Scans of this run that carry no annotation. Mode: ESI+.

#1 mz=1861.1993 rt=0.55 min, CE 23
247.2297 74
252.7474 79
257.0943 79
526.6461 81
758.7419 74
1249.6841 95
1710.1698 100

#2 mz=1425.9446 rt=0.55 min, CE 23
245.0064 85
415.9565 100
538.9475 91
679.8424 100

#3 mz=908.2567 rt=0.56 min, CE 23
167.9541 88
190.0448 89
248.1441 85
564.8156 95
591.8043 100
764.8174 92

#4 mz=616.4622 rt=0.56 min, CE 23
101.9992 100
186.1418 79
186.2111 88
370.2688 94
505.5883 87
552.6642 92

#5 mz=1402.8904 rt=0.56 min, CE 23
310.5127 100
312.7972 94
1237.3879 88

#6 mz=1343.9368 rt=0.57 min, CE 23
160.2047 54
160.9422 61
202.0887 100
249.0503 61
251.2353 65
287.2189 60
563.3534 61
765.6633 75
861.4059 68
1290.0963 66

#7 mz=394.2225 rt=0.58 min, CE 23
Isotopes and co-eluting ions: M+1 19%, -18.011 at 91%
88.9786 100
97.0076 91
119.9560 81
124.1394 90
295.6794 93
349.3585 89

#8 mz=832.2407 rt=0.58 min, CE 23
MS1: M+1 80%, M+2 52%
96.0348 7
100.8923 8
221.0846 15
225.0431 8
239.0946 12
244.2939 6
281.0517 16
299.0615 22
355.0694 100
359.0304 10
415.0367 17
429.0897 11
476.9062 7
547.2178 6
598.2577 6
620.6217 7
779.9330 9

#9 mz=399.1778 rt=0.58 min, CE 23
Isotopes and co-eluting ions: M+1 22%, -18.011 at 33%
50.9745 2
75.1055 2
95.9594 2
378.7709 2
399.1776 100

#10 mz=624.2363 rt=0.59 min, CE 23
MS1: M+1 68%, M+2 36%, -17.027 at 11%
124.0590 86
144.0534 89
168.2005 98
200.0033 98
230.0450 89
303.1754 100
568.8760 99

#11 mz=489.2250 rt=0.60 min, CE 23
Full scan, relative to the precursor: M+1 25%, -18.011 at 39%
86.9273 6
160.1816 6
282.7967 6
320.8899 7
371.8175 6
418.9931 7
489.2246 100

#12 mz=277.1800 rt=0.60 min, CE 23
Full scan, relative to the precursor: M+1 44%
54.7710 6
61.4098 5
64.6172 5
74.6137 5
84.1896 6
85.9240 6
92.5975 5
99.3720 7
109.9127 5
277.1795 100

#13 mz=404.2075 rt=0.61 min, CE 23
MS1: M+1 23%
65.0824 92
169.8398 86
186.9373 79
200.8322 100
202.1431 93
264.9989 90
326.3062 99

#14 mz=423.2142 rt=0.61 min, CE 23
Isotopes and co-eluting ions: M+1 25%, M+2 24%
64.9683 8
71.9734 10
120.9281 7
192.8030 9
228.9367 10
414.1172 8
423.2137 100

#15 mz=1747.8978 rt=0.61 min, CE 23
151.2590 77
214.2087 76
226.7715 76
236.1419 81
276.7849 90
464.1578 79
514.5303 87
603.7230 91
846.4510 89
978.6621 85
1209.5397 86
1229.8450 100
1372.1510 84
1454.1089 95

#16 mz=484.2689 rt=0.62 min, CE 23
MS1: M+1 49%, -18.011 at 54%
103.8565 38
104.8822 33
188.0042 41
381.0431 40
393.2696 42
450.1186 35
484.2750 100

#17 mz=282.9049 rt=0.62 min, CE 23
56.0166 100
138.1025 93
221.1964 99

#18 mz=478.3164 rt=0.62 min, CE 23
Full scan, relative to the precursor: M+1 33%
93.1240 81
149.9213 100
197.0160 81
248.1840 95
328.3478 86
348.7664 87
424.1259 75
436.1258 84
449.3452 81

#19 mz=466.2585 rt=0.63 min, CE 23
53.9151 87
94.8943 87
204.0050 93
243.1220 100
336.7126 81
378.3339 81

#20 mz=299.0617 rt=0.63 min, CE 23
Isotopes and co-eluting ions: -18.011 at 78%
127.9308 45
299.0620 100

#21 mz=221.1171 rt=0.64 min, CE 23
90.9766 24
120.9701 7
159.0329 6
221.1173 100

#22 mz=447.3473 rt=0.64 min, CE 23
131.1371 97
140.9936 94
242.0342 98
314.0776 100

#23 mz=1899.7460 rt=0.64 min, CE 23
221.6254 85
263.6340 85
272.2485 78
539.0558 91
581.2188 84
588.4916 100
820.2790 83
956.4913 84
969.3019 90
1066.0464 83

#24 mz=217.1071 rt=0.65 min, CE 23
49.0528 11
96.0151 12
112.8976 13
116.0511 12
155.0704 25
202.0656 21
217.1064 100

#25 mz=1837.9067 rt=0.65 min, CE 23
173.9141 45
174.7792 48
182.2549 64
183.5935 51
202.0887 100
227.1174 43
263.1365 53
363.4852 56
471.7361 48
622.8579 49
641.0084 55

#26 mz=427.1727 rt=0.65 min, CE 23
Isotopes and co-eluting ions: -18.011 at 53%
66.0575 15
70.0816 17
97.8891 16
122.8665 16
158.8471 19
178.9171 18
332.9352 18
427.1732 100

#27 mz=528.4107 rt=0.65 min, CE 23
71.6264 99
186.4868 82
300.4126 98
358.0145 90
453.7882 97
526.1729 100

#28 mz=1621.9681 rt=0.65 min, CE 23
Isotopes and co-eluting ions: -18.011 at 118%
158.9059 30
202.0889 51
246.3812 33
289.6955 26
342.9060 29
775.8608 30
819.0376 28
882.8303 27
883.8082 28
994.0171 26
1242.1824 28
1559.4443 31
1621.9639 100

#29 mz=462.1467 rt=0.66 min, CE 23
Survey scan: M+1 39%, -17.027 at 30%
88.9784 100
129.1048 86
188.8969 88
192.9057 80
341.8599 80
453.2308 74

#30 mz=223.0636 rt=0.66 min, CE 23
137.9175 11
216.2597 11
223.0637 100

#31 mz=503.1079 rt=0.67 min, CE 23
57.0357 36
198.9508 30
261.8351 29
281.0510 45
299.0619 100
415.0363 96

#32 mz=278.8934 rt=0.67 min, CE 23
222.8753 100

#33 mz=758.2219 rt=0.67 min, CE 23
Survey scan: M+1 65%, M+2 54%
149.0042 4
149.0452 9
167.0555 9
212.1029 4
221.0851 11
225.0432 10
239.0947 22
257.7622 4
267.3207 4
281.0508 31
295.1031 9
299.0618 100
341.0184 7
355.0698 47
359.0287 32
382.0052 4
415.0362 44
429.0889 55
503.1072 56
522.9104 5
643.2845 4
758.2184 6

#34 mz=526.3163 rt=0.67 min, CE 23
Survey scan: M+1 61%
69.0668 84
165.0114 86
252.1456 96
408.2428 100
470.2588 91

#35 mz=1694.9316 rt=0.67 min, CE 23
227.3437 89
247.2337 100
254.0007 83
333.6843 74
346.4682 77
363.6023 80
551.1915 83
560.9031 82
620.8392 77
754.1622 83
773.9764 87
797.2275 94
1494.1909 98

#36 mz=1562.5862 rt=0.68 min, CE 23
153.1812 90
176.4478 92
187.3802 86
247.7678 93
278.9108 78
287.0191 94
407.4177 97
887.8109 88
990.0343 100
1467.3812 91

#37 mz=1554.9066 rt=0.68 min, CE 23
162.0442 68
202.0886 100
214.6405 63
234.2791 51
608.7593 63
624.6475 61
634.7559 65
1260.1694 57

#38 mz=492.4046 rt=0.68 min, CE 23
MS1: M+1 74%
58.9181 90
128.1100 99
310.3460 100
335.2925 91

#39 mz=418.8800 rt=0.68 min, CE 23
50.0808 63
77.0438 57
138.1384 100
139.8285 64
218.2693 64
260.2796 69
274.2851 77

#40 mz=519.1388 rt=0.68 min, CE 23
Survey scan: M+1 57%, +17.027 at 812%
109.8511 37
178.1641 42
191.8984 38
198.8665 46
258.2773 44
299.0617 100
415.0374 55
448.8594 40
496.0557 38

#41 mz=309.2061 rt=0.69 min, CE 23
95.0878 90
101.0623 98
150.1465 100
154.1982 86
187.8158 89
309.2043 94

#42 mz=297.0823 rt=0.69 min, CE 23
51.0412 89
88.9784 100
131.1169 97
269.7156 84

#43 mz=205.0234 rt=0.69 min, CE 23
178.0554 8
205.0229 100

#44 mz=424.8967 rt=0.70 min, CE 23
79.0804 97
84.8941 99
283.0852 91
309.0312 100

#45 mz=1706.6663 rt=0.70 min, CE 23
166.8468 85
167.4385 98
286.5198 92
306.8210 76
408.9851 79
420.2362 88
547.8107 100
582.4510 89
625.4997 81
686.6754 75
820.7206 78
966.7020 90

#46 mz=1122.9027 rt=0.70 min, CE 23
345.8724 96
545.3421 95
574.3633 87
613.6769 77
675.7816 93
810.5668 94
907.0792 100

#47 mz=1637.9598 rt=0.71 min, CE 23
166.2668 60
167.5893 57
174.6435 56
188.3104 58
202.0888 100
242.1219 54
242.9334 51
292.0771 56
340.6649 56
579.0405 81

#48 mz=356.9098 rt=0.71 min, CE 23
70.0574 86
193.1408 100
194.1139 89
278.2418 83

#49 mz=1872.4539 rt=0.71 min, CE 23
166.0400 93
192.3268 76
221.9148 76
249.5348 72
260.7795 74
261.7504 73
297.1042 76
322.4763 76
414.7815 76
1661.5575 100

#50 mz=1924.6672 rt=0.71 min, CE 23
154.7990 90
255.6781 87
630.6675 84
636.8878 87
653.9044 98
782.1563 90
968.2672 87
1095.7477 93
1483.6725 100
1688.9532 92

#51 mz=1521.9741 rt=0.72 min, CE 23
189.7903 16
191.0039 14
192.1423 13
215.8596 14
266.3048 16
436.5104 16
530.1307 15
554.8418 18
1099.1931 18
1490.5964 19
1521.9766 100

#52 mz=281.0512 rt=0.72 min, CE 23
93.1100 24
111.1216 24
281.0510 100

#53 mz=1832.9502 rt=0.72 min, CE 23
261.6437 76
497.2168 90
729.2359 95
833.2070 85
862.3582 85
907.8082 100
1001.1957 92
1507.0441 92
1827.4364 100

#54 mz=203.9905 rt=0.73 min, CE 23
57.0410 17
115.1375 16
168.1583 13
177.9273 13
203.9904 100

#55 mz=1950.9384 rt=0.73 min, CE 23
165.6293 81
169.1720 80
191.0350 84
209.1741 78
251.2185 83
254.0122 79
261.5025 89
378.6211 83
412.5193 78
1161.6139 88
1324.7291 100

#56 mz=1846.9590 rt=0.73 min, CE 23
185.1775 74
239.3835 73
328.6611 77
393.8060 82
424.6024 77
426.6332 69
642.7927 80
1096.5129 100

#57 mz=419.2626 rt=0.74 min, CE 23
55.0193 79
68.9979 67
175.0302 88
180.2102 76
208.0273 80
210.2376 68
220.1673 70
282.9062 100
288.3254 89

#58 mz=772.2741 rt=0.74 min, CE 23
107.9669 100
193.1864 68
239.0948 73
260.2484 92
447.2779 71
578.1760 74

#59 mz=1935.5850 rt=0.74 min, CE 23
154.3709 78
205.2380 82
334.4465 79
517.7681 86
532.7719 78
1553.0814 100
1717.9132 93
1802.4708 92

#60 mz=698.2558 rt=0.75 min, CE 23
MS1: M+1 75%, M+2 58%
82.9047 31
88.9782 49
153.0276 28
162.1653 26
176.9893 28
221.0838 48
225.0428 39
239.0954 54
295.1038 76
323.8722 27
339.8061 32
369.1214 100
373.8837 31
543.5131 32

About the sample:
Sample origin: Homo sapiens
MS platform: Thermo Orbitrap Exploris 240
Preparation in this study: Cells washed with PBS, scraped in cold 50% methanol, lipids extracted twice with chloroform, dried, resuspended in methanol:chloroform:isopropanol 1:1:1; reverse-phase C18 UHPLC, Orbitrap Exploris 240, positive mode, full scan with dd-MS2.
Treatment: HCMV infection (TB40/E-GFP)
Material: cultured fibroblast cells
Time: 24 hours post infection
Strain: HFF-hTERT fibroblasts
Dataset: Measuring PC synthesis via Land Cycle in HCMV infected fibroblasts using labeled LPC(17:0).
